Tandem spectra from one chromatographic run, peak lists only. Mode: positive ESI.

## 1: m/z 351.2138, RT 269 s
MAJOR (>20%):
349.1937	351.2115
MODERATE (5-20%):
115.0723	149.0992	156.0735	184.0970	191.1008	195.0996	208.1105	233.1587	237.0722	251.1750	267.2410	278.2657	287.0888	289.1969	291.1878	293.1402	295.1814	311.0336	313.1828	317.2297	321.1879	331.2838	335.0936	335.2221	349.1144
MINOR (<5%):
313.2166

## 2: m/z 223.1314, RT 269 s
MAJOR (>20%):
223.1297
MODERATE (5-20%):
121.0693	201.0917	207.0356	221.1537
MINOR (<5%):
135.1128

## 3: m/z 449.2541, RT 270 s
MAJOR (>20%):
449.2565
MODERATE (5-20%):
86.0606	101.0592	111.0823	167.0746	173.1179	233.1463	237.1427	243.1405	249.1433	252.1388	265.2402	269.1193	279.1549	280.1480	291.1563	293.1207	296.1586	309.1584	336.2133	349.1603	365.1735	369.2529	383.0135	447.0814	447.2026	447.2348	447.2770

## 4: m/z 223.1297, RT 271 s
MAJOR (>20%):
223.1297
MODERATE (5-20%):
209.0096

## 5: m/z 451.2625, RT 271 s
MAJOR (>20%):
234.1187	279.1586	351.2200	431.2782	449.2561	451.2690
MODERATE (5-20%):
93.0673	123.0393	123.0792	144.0446	145.1053	162.0659	177.1583	199.1774	251.1668	333.1950	337.2000	340.1111	351.2669	375.2523	393.1813	415.3006	419.2734	423.1753	424.1495	431.2097	433.2591	435.2400

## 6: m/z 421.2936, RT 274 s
MAJOR (>20%):
419.2356	419.2780	421.2923
MODERATE (5-20%):
121.0634	162.0998	180.9833	193.1215	261.1482	361.2606	419.2050
MINOR (<5%):
86.0676	167.1483	177.1219	181.0197	191.0682	211.0961	221.0822	240.2405	243.1387	244.0983	249.2170	254.1732	262.1489	265.1357	339.1850	385.1997	385.2698	401.2294

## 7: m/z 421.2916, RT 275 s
MAJOR (>20%):
240.2340	419.2405	421.2903
MODERATE (5-20%):
109.1028	125.0851	129.0725	165.1321	183.1722	203.0744	249.1466	275.1989	350.1191	403.2845	405.2327	419.2011	419.2800
MINOR (<5%):
171.1258	181.0833	211.0975	386.2879

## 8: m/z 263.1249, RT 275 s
MAJOR (>20%):
99.0417	123.0466	190.0861	207.1016	217.1599	228.1702	248.1569	261.1101	263.1221
MODERATE (5-20%):
171.1155	229.1123	235.1625	245.0008	245.0615

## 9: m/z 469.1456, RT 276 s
MAJOR (>20%):
469.1499
MODERATE (5-20%):
99.0454	108.0863	125.0875	143.1024	151.1097	165.0913	171.1440	180.0764	225.1492	233.0699	238.0762	257.1873	294.2148	381.0981	389.2608	466.2846	467.2693	467.2904
MINOR (<5%):
93.0704	135.1158	162.0668	185.1153	207.0781	247.1239	259.1616	405.0617	450.2884

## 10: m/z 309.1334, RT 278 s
MAJOR (>20%):
275.2002	309.1319
MODERATE (5-20%):
85.0619	95.0836	105.0692	109.0645	111.0832	125.1266	147.9906	161.0894	162.0662	177.0933	194.0910	205.1278	209.1974	211.1238	240.1905	251.1803	255.1048	261.2450	289.2072	290.2310	291.1226	291.2004	293.2146	307.1489	307.1906	307.2243

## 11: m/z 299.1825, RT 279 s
MAJOR (>20%):
299.1821
MODERATE (5-20%):
85.0674	104.0439	125.0999	141.0931	160.1145	225.1622	231.1639	237.1459	239.2159	239.2482	247.1792	251.2059	257.2453	258.2488	263.2366	275.2621	282.2758	283.1867	289.2683	297.1604	297.2603
MINOR (<5%):
95.0805	137.0786	223.1705	265.2163	279.2281	280.2369

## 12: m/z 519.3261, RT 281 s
MAJOR (>20%):
517.2770	517.3103	519.3231
MODERATE (5-20%):
113.0975	156.0713	165.0854	176.1068	177.0990	181.0835	237.1177	240.1773	243.2218	251.1318	259.1956	275.1649	277.1775	283.1483	288.1532	317.1680	333.1520	341.1901	351.1289	404.2626	418.2675	421.3036	453.9575	517.1360	517.2308

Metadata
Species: Homo sapiens
Acquired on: maXis
Preparation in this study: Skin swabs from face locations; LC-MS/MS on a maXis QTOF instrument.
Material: facial skin swab
Treatment: Colgate facial cleanser
Time: day 1, 8 hours after first use
Dataset: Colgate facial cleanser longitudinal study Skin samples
